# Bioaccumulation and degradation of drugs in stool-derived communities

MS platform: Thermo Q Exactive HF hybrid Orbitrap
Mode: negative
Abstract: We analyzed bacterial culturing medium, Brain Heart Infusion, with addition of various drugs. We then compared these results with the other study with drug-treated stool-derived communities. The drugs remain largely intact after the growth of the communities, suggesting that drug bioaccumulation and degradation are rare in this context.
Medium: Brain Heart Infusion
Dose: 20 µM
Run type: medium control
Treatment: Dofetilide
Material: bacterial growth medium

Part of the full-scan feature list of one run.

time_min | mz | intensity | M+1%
0.62 | 371.144 | 1.9e5 | -
0.62 | 216.124 | 1.8e5 | -
0.62 | 264.018 | 1.7e5 | -
0.62 | 224.056 | 1.5e5 | -
0.63 | 125.024 | 4.8e5 | -
0.63 | 180.981 | 4.7e5 | -
0.63 | 286.091 | 2.3e5 | -
0.63 | 241.029 | 2.1e5 | -
0.63 | 180.030 | 1.9e5 | -
0.63 | 286.141 | 1.5e5 | -
0.63 | 236.831 | 1.5e5 | -
0.63 | 139.051 | 8.3e5 | -
0.63 | 318.028 | 1.6e5 | -
0.63 | 95.934 | 1.3e5 | -
0.64 | 208.856 | 2.0e5 | -
0.64 | 445.194 | 1.9e5 | -
0.64 | 404.105 | 1.7e5 | -
0.64 | 140.071 | 1.5e5 | -
0.65 | 189.858 | 1.3e6 | -
0.65 | 144.045 | 7.8e5 | -
0.65 | 178.965 | 3.4e5 | -
0.65 | 141.867 | 1.9e5 | -
0.65 | 257.076 | 1.8e5 | -
0.65 | 111.957 | 1.4e5 | -
0.65 | 185.865 | 1.3e5 | -
0.65 | 157.050 | 1.3e5 | -
0.66 | 320.146 | 1.5e6 | -
0.66 | 334.162 | 5.1e5 | -
0.66 | 235.093 | 3.5e5 | -
0.66 | 352.009 | 3.0e5 | -
0.66 | 349.137 | 2.5e5 | -
0.66 | 394.141 | 2.0e5 | -
0.66 | 293.097 | 1.9e5 | -
0.66 | 265.847 | 1.7e5 | -
0.66 | 172.137 | 1.6e5 | -
0.66 | 334.126 | 1.5e5 | -
0.66 | 143.864 | 1.4e5 | -
0.66 | 366.134 | 1.3e5 | -
0.66 | 411.131 | 3.3e5 | -
0.66 | 139.039 | 1.8e5 | -
0.66 | 322.104 | 1.6e5 | -
0.66 | 129.975 | 1.5e5 | -
0.66 | 364.173 | 1.5e5 | -
0.66 | 204.932 | 1.3e5 | -
0.66 | 128.959 | 1.3e5 | -
0.67 | 131.034 | 1.1e6 | -
0.67 | 145.050 | 9.3e5 | -
0.67 | 224.909 | 5.6e5 | -
0.67 | 195.935 | 5.2e5 | -
0.67 | 366.152 | 4.2e5 | -
0.67 | 122.893 | 2.7e5 | -
0.67 | 167.931 | 2.2e5 | -
0.67 | 191.855 | 2.1e5 | -
0.68 | 243.899 | 1.1e6 | -
0.68 | 212.884 | 6.0e5 | -
0.68 | 162.939 | 2.8e5 | -
0.68 | 240.902 | 2.5e5 | -
0.68 | 308.966 | 1.6e5 | -
0.68 | 141.055 | 1.6e5 | -
0.68 | 173.926 | 1.5e5 | -
0.68 | 290.869 | 7.5e5 | -
0.68 | 320.110 | 4.5e5 | -
0.68 | 263.850 | 3.3e5 | -
0.68 | 213.916 | 3.0e5 | -
0.68 | 121.076 | 2.7e5 | -
0.68 | 149.912 | 1.7e5 | -
0.68 | 368.146 | 1.5e5 | -
0.68 | 249.922 | 1.4e5 | -
0.68 | 63.992 | 1.4e5 | -
0.68 | 354.131 | 1.3e5 | -
0.69 | 124.040 | 1.2e6 | 9
0.69 | 248.922 | 1.1e6 | -
0.69 | 149.027 | 9.4e5 | -
0.69 | 114.055 | 9.2e5 | -
0.69 | 168.886 | 9.0e5 | -
0.69 | 207.918 | 5.1e5 | -
0.69 | 264.088 | 4.9e5 | 16
0.69 | 245.895 | 4.2e5 | -
0.69 | 195.953 | 3.1e5 | -
0.69 | 170.884 | 3.1e5 | -
0.69 | 186.897 | 2.8e5 | -
0.69 | 292.896 | 2.3e5 | -
0.69 | 60.474 | 1.6e5 | -
0.69 | 231.943 | 1.4e5 | -
0.70 | 239.904 | 1.0e6 | -
0.70 | 337.993 | 4.9e5 | -
0.70 | 306.131 | 4.6e5 | -
0.70 | 272.093 | 3.6e5 | -
0.70 | 349.115 | 3.3e5 | 31
0.70 | 103.919 | 2.7e5 | -
0.70 | 278.068 | 2.7e5 | -
0.70 | 184.007 | 2.2e5 | -
0.70 | 163.928 | 2.2e5 | -
0.70 | 255.822 | 1.7e5 | -
0.70 | 385.993 | 1.5e5 | -
0.70 | 60.475 | 1.4e5 | -
0.70 | 226.070 | 1.4e5 | -
0.71 | 230.103 | 1.5e6 | 12
0.71 | 239.067 | 1.3e6 | 11
0.71 | 232.028 | 3.8e5 | -
0.71 | 153.019 | 3.4e5 | -
0.71 | 388.136 | 3.3e5 | -
0.71 | 257.819 | 2.1e5 | -
0.71 | 351.918 | 2.0e5 | -
0.71 | 306.094 | 1.4e5 | -
0.71 | 140.017 | 1.3e5 | -
0.71 | 221.078 | 4.5e5 | -
0.71 | 242.900 | 2.9e5 | -
0.71 | 405.199 | 2.4e5 | -
0.71 | 126.055 | 2.4e5 | -
0.71 | 172.007 | 2.1e5 | -
0.71 | 290.009 | 2.1e5 | -
0.71 | 352.118 | 2.0e5 | -
0.71 | 253.047 | 1.7e5 | -
0.71 | 590.247 | 1.6e5 | -
0.71 | 316.102 | 1.5e5 | -
0.72 | 190.050 | 6.4e5 | -
0.72 | 168.041 | 4.9e5 | -
0.72 | 255.062 | 2.6e5 | -
0.72 | 171.946 | 2.4e5 | -
0.72 | 362.157 | 2.1e5 | -
0.72 | 102.055 | 1.8e5 | -
0.72 | 243.060 | 1.7e5 | -
0.72 | 207.062 | 1.7e5 | -
0.72 | 174.001 | 1.6e5 | -
0.72 | 272.075 | 1.6e5 | -
0.73 | 265.104 | 1.0e6 | -
0.73 | 128.017 | 8.5e5 | -
0.73 | 145.069 | 5.8e5 | -
0.73 | 186.045 | 3.7e5 | -
0.73 | 269.078 | 3.0e5 | -
0.73 | 209.004 | 2.9e5 | -
0.73 | 223.020 | 2.5e5 | -
0.73 | 343.126 | 1.9e5 | -
0.73 | 299.088 | 1.7e5 | -
0.73 | 349.902 | 1.5e5 | -
0.73 | 111.008 | 1.5e5 | -
0.73 | 100.076 | 1.4e5 | -
0.73 | 187.041 | 1.5e6 | -
0.73 | 159.085 | 1.1e6 | 9
0.73 | 188.949 | 1.1e6 | -
0.73 | 375.189 | 7.6e5 | 18
0.73 | 157.011 | 6.3e5 | -
0.73 | 144.991 | 6.0e5 | -
0.73 | 175.061 | 6.0e5 | -
0.73 | 216.056 | 5.3e5 | -
0.73 | 320.074 | 3.9e5 | -
0.73 | 292.115 | 3.3e5 | -
0.73 | 227.140 | 2.5e5 | -
0.73 | 144.959 | 2.2e5 | -
0.73 | 144.097 | 1.6e5 | -
0.73 | 256.065 | 1.5e5 | -
0.73 | 197.093 | 1.5e5 | -
0.73 | 164.043 | 1.4e5 | -
0.73 | 417.199 | 1.4e5 | -
0.74 | 218.013 | 9.3e5 | -
0.74 | 209.066 | 5.4e5 | -
0.74 | 113.006 | 3.9e5 | -
0.74 | 158.117 | 3.3e5 | -
0.74 | 159.007 | 2.5e5 | -
0.74 | 362.993 | 2.3e5 | -
0.74 | 385.188 | 1.5e5 | -
0.74 | 368.219 | 1.4e5 | -
0.74 | 228.087 | 1.4e5 | -
0.74 | 233.028 | 1.4e5 | -
0.75 | 175.097 | 5.2e5 | -
0.75 | 268.060 | 4.2e5 | -
0.75 | 184.097 | 3.8e5 | -
0.75 | 112.040 | 2.5e5 | -
0.75 | 170.045 | 2.5e5 | -
0.75 | 280.130 | 2.5e5 | -
0.75 | 179.001 | 2.1e5 | -
0.75 | 289.120 | 1.6e5 | -
0.75 | 254.013 | 1.5e5 | -
0.75 | 91.054 | 1.4e5 | -
0.75 | 94.994 | 1.2e6 | -
0.75 | 125.035 | 5.3e5 | -
0.75 | 176.997 | 4.0e5 | -
0.75 | 342.172 | 2.5e5 | -
0.75 | 345.921 | 1.5e5 | -
0.75 | 83.013 | 1.5e5 | -
0.75 | 231.068 | 1.4e5 | -
0.75 | 221.012 | 1.3e5 | -
0.75 | 242.093 | 1.3e5 | -
0.75 | 205.009 | 1.3e5 | -
0.76 | 163.039 | 1.5e6 | -
0.76 | 119.034 | 1.5e6 | -
0.76 | 246.067 | 7.8e5 | -
0.76 | 71.013 | 5.0e5 | -
0.76 | 303.125 | 4.9e5 | -
0.76 | 155.011 | 4.5e5 | -
0.76 | 152.035 | 3.9e5 | -
0.76 | 332.125 | 3.2e5 | -
0.76 | 249.098 | 3.1e5 | -
0.76 | 112.962 | 3.0e5 | -
0.76 | 277.184 | 2.5e5 | -
0.76 | 207.051 | 2.3e5 | -
0.76 | 205.029 | 1.6e5 | -
0.76 | 281.025 | 1.3e5 | -
0.76 | 157.008 | 1.3e5 | -
0.76 | 259.130 | 1.3e5 | -
0.76 | 213.088 | 1.3e5 | -
0.77 | 180.066 | 1.0e6 | 15
0.77 | 250.072 | 6.9e5 | 13
0.77 | 527.251 | 5.1e5 | 34
0.77 | 290.034 | 4.6e5 | -
0.77 | 243.098 | 4.3e5 | -
0.77 | 147.026 | 3.5e5 | -
0.77 | 286.120 | 3.4e5 | -
0.77 | 386.198 | 2.2e5 | -
0.77 | 160.841 | 1.9e5 | -
0.77 | 291.200 | 1.8e5 | -
0.77 | 145.031 | 1.7e5 | -
0.77 | 303.139 | 1.3e5 | -
0.77 | 137.035 | 1.3e5 | -
0.78 | 111.019 | 1.1e6 | -
0.78 | 87.044 | 1.1e6 | -
0.78 | 250.108 | 9.8e5 | 14
0.78 | 245.093 | 7.1e5 | 17
0.78 | 411.103 | 4.2e5 | -
0.78 | 216.930 | 4.0e5 | -
0.78 | 183.040 | 4.0e5 | -
0.78 | 208.061 | 3.6e5 | -
0.78 | 303.083 | 3.4e5 | -
0.78 | 132.867 | 2.8e5 | -
0.78 | 190.017 | 2.7e5 | -
0.78 | 289.141 | 2.1e5 | -
0.78 | 297.145 | 1.8e5 | -
0.78 | 348.169 | 1.5e5 | -
0.78 | 272.114 | 1.5e5 | -
0.78 | 305.216 | 1.5e5 | -
0.78 | 209.093 | 1.4e5 | -
0.78 | 317.078 | 1.4e5 | -
0.78 | 249.019 | 1.4e5 | -
0.78 | 253.002 | 1.4e6 | -
0.78 | 173.056 | 2.3e5 | -
0.78 | 241.041 | 1.5e5 | -
0.79 | 358.167 | 2.4e5 | -
0.79 | 317.151 | 1.6e5 | -
0.80 | 255.135 | 5.5e5 | -
0.80 | 496.283 | 3.0e5 | -
0.80 | 237.041 | 3.0e5 | -
0.80 | 317.125 | 2.7e5 | -
0.80 | 195.077 | 2.4e5 | -
0.80 | 154.050 | 1.9e5 | -
0.80 | 285.182 | 1.4e5 | -
0.80 | 84.950 | 1.1e6 | -
0.80 | 376.156 | 9.6e5 | 20
0.80 | 153.041 | 6.0e5 | -
0.80 | 184.080 | 3.5e5 | -
0.80 | 297.075 | 3.2e5 | -
0.80 | 467.097 | 2.9e5 | -
0.80 | 229.083 | 2.3e5 | -
0.80 | 157.050 | 2.2e5 | -
0.80 | 214.072 | 1.8e5 | -
0.80 | 354.082 | 1.5e5 | -
0.80 | 315.156 | 1.3e5 | -
0.81 | 196.061 | 1.5e6 | 13
0.81 | 309.101 | 1.4e6 | 17
0.81 | 151.006 | 1.0e6 | -
0.81 | 389.154 | 8.2e5 | -
0.81 | 219.059 | 7.3e5 | 27
0.81 | 232.119 | 7.0e5 | -
0.81 | 201.088 | 7.0e5 | -
0.81 | 329.013 | 6.3e5 | -
0.81 | 357.167 | 5.0e5 | -
0.81 | 366.166 | 4.7e5 | -
0.81 | 362.141 | 4.2e5 | -
0.81 | 509.209 | 3.8e5 | -
0.81 | 283.007 | 3.6e5 | -
0.81 | 156.029 | 3.5e5 | -
0.81 | 324.010 | 3.3e5 | 26
0.81 | 246.078 | 2.9e5 | -
0.81 | 420.182 | 2.8e5 | -
0.81 | 169.017 | 2.7e5 | -
0.81 | 184.078 | 2.6e5 | -
0.81 | 370.016 | 2.5e5 | -
0.81 | 179.038 | 2.2e5 | -
0.81 | 413.209 | 2.1e5 | -
0.81 | 274.093 | 1.9e5 | -
0.81 | 240.088 | 1.9e5 | -
0.81 | 439.256 | 1.8e5 | -
0.81 | 311.125 | 1.7e5 | -
0.81 | 136.070 | 1.4e5 | -
0.82 | 216.087 | 1.5e6 | 13
0.82 | 374.144 | 9.4e5 | -
0.82 | 251.070 | 7.7e5 | -
0.82 | 295.109 | 7.2e5 | -
0.82 | 112.016 | 5.3e5 | -
0.82 | 210.016 | 5.3e5 | -
0.82 | 197.056 | 4.6e5 | -
0.82 | 248.060 | 4.1e5 | -
0.82 | 227.089 | 3.8e5 | -
0.82 | 138.055 | 3.7e5 | -
0.82 | 127.000 | 3.7e5 | -
0.82 | 257.078 | 3.5e5 | -
0.82 | 189.040 | 3.4e5 | -
0.82 | 266.115 | 3.1e5 | -
0.82 | 187.061 | 2.8e5 | -
0.82 | 441.168 | 2.7e5 | -
0.82 | 183.780 | 2.6e5 | -
0.82 | 182.388 | 2.5e5 | -
0.82 | 491.252 | 2.4e5 | -
0.82 | 372.182 | 2.4e5 | -
0.82 | 363.145 | 2.3e5 | -
0.82 | 260.078 | 2.3e5 | -
0.82 | 427.224 | 2.0e5 | -
0.82 | 299.016 | 2.0e5 | -
0.82 | 228.087 | 1.8e5 | -
0.82 | 94.029 | 1.5e5 | -
0.82 | 154.014 | 1.3e5 | -
0.82 | 229.119 | 1.3e6 | 16
0.82 | 301.140 | 1.0e6 | 19
0.82 | 480.172 | 9.6e5 | 26
0.82 | 331.156 | 6.7e5 | -
0.82 | 328.156 | 4.5e5 | -
0.82 | 325.141 | 3.5e5 | -
0.82 | 246.991 | 3.2e5 | -
0.82 | 211.008 | 3.0e5 | -
0.82 | 233.012 | 2.7e5 | -
0.82 | 256.950 | 2.6e5 | -
0.82 | 394.198 | 2.4e5 | -
0.82 | 80.964 | 2.3e5 | -
0.82 | 226.018 | 2.3e5 | -
0.82 | 538.294 | 1.9e5 | -
0.82 | 316.119 | 1.9e5 | -
0.82 | 218.997 | 1.8e5 | -
0.82 | 212.056 | 1.7e5 | -
0.82 | 263.034 | 1.6e5 | -
0.82 | 293.055 | 1.5e5 | -
0.82 | 273.146 | 1.5e5 | -
0.82 | 175.002 | 1.4e5 | -
0.82 | 193.053 | 1.4e5 | -
0.82 | 152.071 | 1.4e5 | -
0.82 | 286.177 | 1.4e5 | -
0.83 | 287.125 | 5.4e5 | -
0.83 | 425.209 | 4.4e5 | -
0.83 | 232.028 | 2.6e5 | -
0.83 | 171.029 | 2.4e5 | -
0.83 | 269.151 | 2.2e5 | -
0.83 | 290.107 | 2.0e5 | -
0.83 | 246.044 | 2.0e5 | -
0.83 | 230.067 | 1.8e5 | -
0.83 | 72.775 | 1.7e5 | -
0.83 | 281.114 | 1.7e5 | -
0.83 | 154.087 | 1.5e5 | -
0.83 | 232.081 | 1.5e5 | -
0.83 | 172.991 | 1.4e5 | -
0.83 | 96.969 | 1.3e5 | -
0.84 | 342.203 | 1.1e6 | 16
0.84 | 243.135 | 7.4e5 | 20
0.84 | 283.130 | 7.3e5 | 24
0.84 | 254.067 | 5.9e5 | -
0.84 | 194.045 | 5.2e5 | -
0.84 | 257.067 | 3.6e5 | -
0.84 | 173.062 | 3.6e5 | -
0.84 | 142.050 | 3.6e5 | -
0.84 | 424.225 | 3.6e5 | -
0.84 | 247.109 | 3.5e5 | -
0.84 | 200.056 | 3.4e5 | -
0.84 | 271.166 | 2.7e5 | -
0.84 | 410.210 | 2.7e5 | -
0.84 | 215.053 | 2.1e5 | -
0.84 | 446.291 | 2.0e5 | -
0.84 | 417.199 | 1.7e5 | -
0.84 | 72.774 | 1.7e5 | -
0.84 | 315.922 | 1.4e5 | -
0.84 | 179.034 | 1.4e5 | -
0.84 | 425.173 | 6.8e5 | -
0.84 | 332.059 | 6.3e5 | -
0.84 | 148.043 | 3.2e5 | -
0.84 | 288.109 | 2.7e5 | -
0.84 | 467.081 | 1.9e5 | -
0.84 | 444.156 | 1.7e5 | -
0.84 | 153.066 | 1.6e5 | -
0.84 | 297.109 | 1.5e5 | -
0.84 | 173.926 | 1.5e5 | -
0.84 | 381.116 | 1.3e5 | -
0.85 | 231.077 | 8.7e5 | -
0.85 | 194.996 | 6.9e5 | -
0.85 | 276.113 | 3.5e5 | -
0.85 | 182.028 | 3.0e5 | -
0.85 | 334.056 | 2.7e5 | -
0.86 | 389.052 | 5.5e5 | -
0.86 | 215.067 | 3.3e5 | -
0.86 | 303.099 | 3.2e5 | -
0.86 | 432.145 | 3.0e5 | -
0.86 | 217.065 | 2.7e5 | -
0.86 | 102.019 | 2.4e5 | -
0.86 | 149.024 | 2.0e5 | -
0.86 | 237.088 | 2.0e5 | -
0.86 | 89.004 | 1.7e5 | -
0.86 | 85.029 | 1.6e5 | -
0.86 | 308.081 | 1.6e5 | -
0.86 | 361.096 | 1.4e5 | -
0.86 | 234.061 | 1.3e5 | -
0.87 | 325.119 | 1.1e6 | 21
0.87 | 272.125 | 8.4e5 | -
0.87 | 114.019 | 7.8e5 | -
0.87 | 253.083 | 4.5e5 | -
